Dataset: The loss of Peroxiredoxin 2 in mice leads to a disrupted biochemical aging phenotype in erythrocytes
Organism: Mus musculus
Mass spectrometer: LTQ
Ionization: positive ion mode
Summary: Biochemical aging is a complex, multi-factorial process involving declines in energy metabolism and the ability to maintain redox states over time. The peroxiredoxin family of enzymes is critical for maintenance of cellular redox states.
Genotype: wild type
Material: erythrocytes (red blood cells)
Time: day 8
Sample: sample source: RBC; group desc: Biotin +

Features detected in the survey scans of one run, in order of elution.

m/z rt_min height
461.9 6.45 7.6e3
568.6 6.45 7.2e3
369.3 6.45 5.2e4
409.3 6.45 2.7e4
217.1 6.46 5.2e4
338.7 6.46 1.1e4
387.3 6.46 1.1e4
524.4 6.46 7.4e3
253.2 6.47 1.7e4
305.4 6.47 9.9e3
404.1 6.47 7.2e3
341.7 6.48 9.7e3
334.1 6.48 7.2e3
388.1 6.49 9.9e3
322.3 6.49 8.2e3
413.0 6.49 1.3e4
374.5 6.49 8.8e3
803.8 6.49 8.3e3
372.2 6.50 7.3e3
316.9 6.51 8.6e3
428.0 6.51 8.4e3
390.3 6.52 7.1e3
412.6 6.53 2.1e4
311.9 6.53 1.6e4
377.4 6.53 8.9e3
317.2 6.53 7.7e3
374.7 6.54 7.5e3
344.0 6.55 7.9e3
99.4 6.55 7.5e3
426.1 6.55 1.4e4
468.0 6.58 1.4e4
126.2 6.58 2.6e4
411.7 6.59 4.1e4
805.4 6.59 2.6e4
368.6 6.60 1.2e4
277.3 6.60 9.1e3
310.2 6.60 9.0e3
363.1 6.60 8.0e3
410.8 6.60 3.4e4
374.2 6.60 6.9e3
393.1 6.64 8.8e3
804.6 6.65 1.0e4
805.5 6.66 1.7e4
336.3 6.67 1.8e4
535.9 6.67 7.1e3
411.2 6.70 5.0e4
353.5 6.72 8.9e3
284.1 6.73 7.2e3
322.5 6.73 8.3e3
116.1 6.74 5.0e4
122.2 6.74 1.3e4
276.0 6.74 1.2e4
409.4 6.74 1.0e4
127.1 6.74 6.7e4
129.2 6.74 4.4e4
115.1 6.74 4.0e4
131.1 6.74 3.4e4
128.2 6.74 3.2e4
144.1 6.74 2.5e4
138.2 6.74 2.5e4
117.1 6.74 2.5e4
112.2 6.74 9.8e3
110.2 6.74 7.4e3
322.2 6.76 8.7e3
315.4 6.76 7.8e3
805.5 6.77 1.2e4
806.1 6.78 7.1e3
805.0 6.80 1.2e4
304.0 6.80 7.1e3
410.3 6.81 1.4e4
140.2 6.83 2.7e4
111.2 6.83 1.0e4
329.3 6.83 9.5e3
328.1 6.83 7.4e3
409.9 6.85 1.1e4
104.1 6.89 2.5e4
106.1 6.89 1.7e4
120.2 6.89 1.4e4
805.8 6.90 7.3e3
394.5 6.91 5.3e4
426.0 6.91 1.0e4
411.1 6.93 2.0e4
410.4 6.97 1.3e4
394.4 7.02 5.5e4
409.2 7.04 7.1e3
410.6 7.10 9.2e3
336.3 7.12 1.0e4
329.7 7.16 1.4e4
410.8 7.16 1.0e4
106.1 7.17 1.4e4
394.4 7.25 5.7e4
329.2 7.26 8.8e3
410.4 7.27 9.7e3
312.3 7.27 8.3e3
110.2 7.27 8.0e3
426.0 7.27 7.6e3
295.6 7.28 1.4e4
336.4 7.29 8.2e3
411.2 7.30 1.8e4
112.1 7.31 7.0e3
